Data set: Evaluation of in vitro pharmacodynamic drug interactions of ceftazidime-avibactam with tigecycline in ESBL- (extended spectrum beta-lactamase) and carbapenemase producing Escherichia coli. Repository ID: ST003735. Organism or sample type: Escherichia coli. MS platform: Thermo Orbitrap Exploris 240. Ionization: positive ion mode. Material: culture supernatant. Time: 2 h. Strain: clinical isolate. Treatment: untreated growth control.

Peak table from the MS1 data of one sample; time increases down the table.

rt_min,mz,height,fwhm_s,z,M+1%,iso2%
8.88,245.1375,6.5e5,7,-,-,-
8.89,339.1660,1.2e6,24,-,-,-
8.89,289.1867,9.7e5,13,1,19,-
8.89,541.3449,6.8e5,9,1,35,-
8.91,227.1000,2.0e6,7,1,13,-
8.91,159.1126,1.2e6,9,-,-,-
8.91,317.1816,1.1e6,8,1,17,-
8.91,148.0603,1.1e6,7,-,-,-
8.91,426.2456,6.3e5,15,-,-,-
8.92,281.1129,9.5e5,9,-,-,-
8.92,272.1602,9.1e5,10,-,-,-
8.94,521.2811,4.4e6,5,1,24,-
8.94,253.1181,3.2e6,14,1,15,-
8.94,543.2632,1.7e6,5,-,-,-
8.94,354.1632,1.4e6,6,-,-,-
8.94,592.3183,9.2e5,4,-,-,-
8.94,299.1000,8.0e5,7,-,-,-
8.94,94.0619,7.1e5,8,-,-,-
8.94,565.2447,6.5e5,4,-,-,-
8.94,329.1816,5.7e5,10,-,-,-
8.94,359.2489,5.5e5,12,-,-,-
8.95,251.1407,4.1e6,13,-,-,-
8.95,559.3805,3.0e6,10,1,28,-
8.95,488.2862,2.7e6,15,1,37,-
8.95,332.1813,2.6e6,6,1,15,-
8.95,511.2369,1.2e6,6,-,-,-
8.95,250.1443,1.0e6,14,-,-,-
8.95,359.2796,5.3e5,7,-,-,-
8.97,176.0916,1.3e6,13,-,-,-
8.99,386.2031,5.2e5,14,-,-,-
9.00,443.2242,2.0e6,8,-,-,-
9.00,348.1762,1.1e6,5,-,-,-
9.00,519.2290,1.1e6,6,-,-,-
9.00,261.0902,8.7e5,9,-,-,-
9.00,410.1918,8.1e5,15,-,-,-
9.00,276.2108,7.5e5,11,-,-,-
9.00,216.1421,6.4e5,32,-,-,-
9.00,105.0675,5.7e5,10,-,-,-
9.00,302.1818,5.6e5,9,-,-,-
9.02,123.0779,6.0e6,10,-,-,-
9.02,373.2805,1.5e6,20,-,-,-
9.02,465.2065,1.4e6,5,-,-,-
9.02,393.2493,1.1e6,20,-,-,-
9.02,69.0333,7.5e5,6,-,-,-
9.02,144.0630,6.3e5,12,-,-,-
9.02,397.2205,5.7e5,6,-,-,-
9.02,252.1440,5.0e5,10,-,-,-
9.03,717.5223,9.7e5,6,-,-,-
9.03,291.0972,7.4e5,11,-,-,-
9.03,296.0661,6.1e5,8,-,-,-
9.03,338.1513,5.6e5,8,-,-,-
9.05,385.2554,6.9e6,10,1,19,-
9.05,489.2549,4.5e6,10,1,21,-
9.05,334.1394,1.6e6,8,-,-,-
9.05,228.4168,1.3e6,10,-,-,-
9.05,360.2618,1.2e6,6,-,-,-
9.05,305.1080,6.5e5,12,-,-,-
9.05,403.2288,6.3e5,8,-,-,-
9.06,521.2808,2.2e6,5,-,-,-
9.06,575.3025,1.5e6,6,-,-,-
9.06,104.0728,1.1e6,8,-,-,-
9.06,539.2816,6.7e5,10,-,-,-
9.08,315.1660,6.9e6,12,1,17,-
9.08,344.1813,5.8e6,6,1,19,-
9.08,337.1479,3.1e6,15,-,-,-
9.08,336.1914,1.2e6,27,-,-,-
9.08,87.0439,1.1e6,10,-,-,-
9.08,442.2292,7.6e5,10,-,-,-
9.09,129.0656,5.2e6,9,-,-,-
9.09,122.0845,4.2e6,10,-,-,-
9.09,308.1238,1.7e6,10,1,25,-
9.09,122.1172,1.5e6,9,-,-,-
9.09,421.2553,1.1e6,9,-,-,-
9.09,122.1019,8.5e5,13,-,-,-
9.09,712.3612,6.9e5,6,-,-,-
9.09,381.1740,5.9e5,13,-,-,-
9.09,70.0638,5.4e5,15,-,-,-
9.11,362.1919,6.6e6,17,1,20,-
9.11,74.0599,2.2e6,17,-,-,-
9.11,384.1736,1.3e6,13,-,-,-
9.11,244.1289,1.3e6,7,-,-,-
9.11,124.0787,1.2e6,7,-,-,-
9.11,287.1034,1.0e6,17,-,-,-
9.11,531.2767,6.8e5,10,-,-,-
9.11,410.2030,5.5e5,6,-,-,-
9.12,120.0654,4.5e6,18,1,8,54
9.12,332.3308,1.5e6,146,-,-,-
9.12,102.0548,1.2e6,17,-,-,-
9.12,578.3025,5.9e5,6,-,-,-
9.12,323.1323,5.4e5,7,-,-,-
9.12,495.2168,5.2e5,7,-,-,-
9.14,359.1922,1.4e6,12,1,18,-
9.14,304.2995,9.7e5,46,-,-,-
9.14,148.0774,6.4e5,22,-,-,-
9.14,184.0715,5.3e5,7,-,-,-
9.15,70.0650,5.7e6,13,-,-,-
9.15,301.1504,2.4e6,7,1,15,-
9.15,473.2350,9.8e5,7,-,-,-
9.15,505.2320,9.2e5,12,-,-,-
9.15,596.3031,6.9e5,11,-,-,-
9.15,364.1536,5.0e5,8,-,-,-
9.17,424.2075,2.5e6,6,1,20,-
9.17,217.1293,1.8e6,10,1,12,-
9.17,283.1397,1.1e6,9,1,14,-
9.17,261.1340,8.4e5,11,-,-,-
9.19,118.0861,5.9e6,4,-,-,-
9.19,134.0810,1.9e6,8,-,-,-
9.19,306.1657,8.2e5,9,-,-,-
9.19,414.1981,7.9e5,9,1,23,-
9.19,189.0869,5.8e5,11,-,-,-
9.19,98.0599,5.7e5,14,-,-,-
9.20,521.2813,4.0e6,5,1,23,-
9.20,148.0603,1.2e6,6,-,-,-
9.20,622.3285,9.0e5,6,1,33,-
9.20,543.2632,7.7e5,5,-,-,-
9.22,368.2289,1.9e6,13,1,22,-
9.22,262.1416,1.1e6,5,-,-,-
9.22,367.1586,6.3e5,14,-,-,-
9.22,605.3131,5.2e5,6,-,-,-
9.23,345.1767,2.3e6,11,-,-,-
9.23,322.1429,1.9e6,8,1,14,-
9.23,86.0599,1.1e6,19,-,-,-
9.23,176.1028,9.3e5,13,-,-,-
9.23,428.2138,6.5e5,6,-,-,-
9.25,357.1766,4.6e6,7,1,14,-
9.25,475.2395,3.9e6,10,1,18,-
9.25,167.0895,8.2e5,81,-,-,-
9.25,581.2557,5.5e5,8,-,-,-
9.26,283.1278,5.1e6,9,1,15,-
9.26,589.3661,2.9e6,10,1,31,-
9.26,334.1395,2.0e6,7,1,20,-
9.26,474.2556,7.2e5,7,-,-,-
9.26,271.1512,6.6e5,7,-,-,-
9.28,345.1879,1.0e6,6,1,19,-
9.28,122.0634,5.3e5,5,-,-,-
9.29,502.3344,4.5e6,10,1,26,5
9.29,239.1025,1.9e6,7,1,12,-
9.31,403.1756,2.9e6,7,1,16,5
9.31,398.2396,8.1e5,16,1,19,-
9.31,455.2246,7.7e5,9,1,22,-
9.32,460.3126,1.5e6,12,1,21,-
9.32,287.1170,6.2e5,11,1,14,-
9.34,118.0862,6.3e6,11,-,-,-
9.34,146.0810,7.1e5,13,-,-,-
9.35,388.1511,2.5e6,8,1,14,-
9.35,332.1814,2.2e6,6,1,15,-
9.35,444.3178,1.5e6,10,1,26,-
9.35,581.2957,6.2e5,6,1,42,-
9.35,188.0916,5.5e5,14,-,-,-
9.37,182.0922,4.4e6,13,1,10,-
9.37,487.2506,1.1e6,10,1,22,-
9.37,383.2036,1.0e6,9,-,-,-
9.37,724.3728,9.7e5,8,1,32,-
9.38,318.1657,1.8e6,14,-,-,-
9.38,199.1076,1.8e6,10,-,-,-
9.38,482.2353,6.2e5,8,-,-,-
9.40,72.0806,4.9e6,23,-,-,-
9.40,150.0582,4.4e6,20,-,-,-
9.42,123.0843,5.7e6,10,-,-,-
9.42,249.0981,1.4e6,10,-,-,-
9.42,303.1449,9.1e5,13,-,-,-
9.42,289.0905,8.2e5,10,-,-,-
9.42,408.1854,6.4e5,6,-,-,-
9.42,685.3507,6.3e5,9,1,39,-
9.42,474.1866,6.3e5,5,1,19,-
9.43,118.0861,6.1e6,4,-,-,-
9.43,386.2032,1.6e6,10,1,21,-
9.43,100.0756,7.5e5,71,-,-,-
9.43,188.0351,6.5e5,7,-,-,-
9.45,265.1293,2.4e6,10,1,17,-
9.45,149.0265,9.9e5,8,-,-,-
9.45,456.3177,8.9e5,14,-,-,-
9.45,75.0262,5.5e5,8,-,-,-
9.45,465.1468,5.0e5,7,-,-,-
9.46,393.2494,3.3e6,10,1,25,-
9.46,325.1504,8.4e5,16,1,17,-
9.46,287.1478,8.3e5,7,-,-,-
9.46,198.1236,6.8e5,13,-,-,-
9.46,74.0235,5.5e5,10,-,-,-
9.48,467.2608,9.9e5,7,1,20,-
9.48,476.2824,7.3e5,9,1,24,-
9.49,118.0861,6.5e6,12,-,-,-
9.49,345.1766,3.0e6,7,1,16,-
9.49,431.2134,1.8e6,16,-,-,-
9.49,304.1500,1.4e6,7,1,15,-
9.49,811.3930,5.3e5,11,1,50,-
9.51,279.1449,4.5e6,10,1,15,-
9.51,487.2395,8.3e5,10,1,19,-
9.52,269.1105,8.2e5,6,-,-,-
9.54,440.2249,1.7e6,7,1,18,30
9.54,183.1126,1.5e6,6,1,10,-
9.54,222.0759,9.5e5,6,-,-,-
9.55,261.0902,6.4e6,5,1,11,5
9.55,495.2558,8.8e5,15,1,36,-
9.55,375.1695,7.6e5,8,-,-,-
9.55,104.0527,5.6e5,30,-,-,-
9.55,585.2868,5.0e5,13,-,-,-
9.57,475.2394,2.1e6,12,1,18,-
9.57,642.3083,1.1e6,7,1,24,-
9.57,315.1772,7.6e5,6,-,-,-
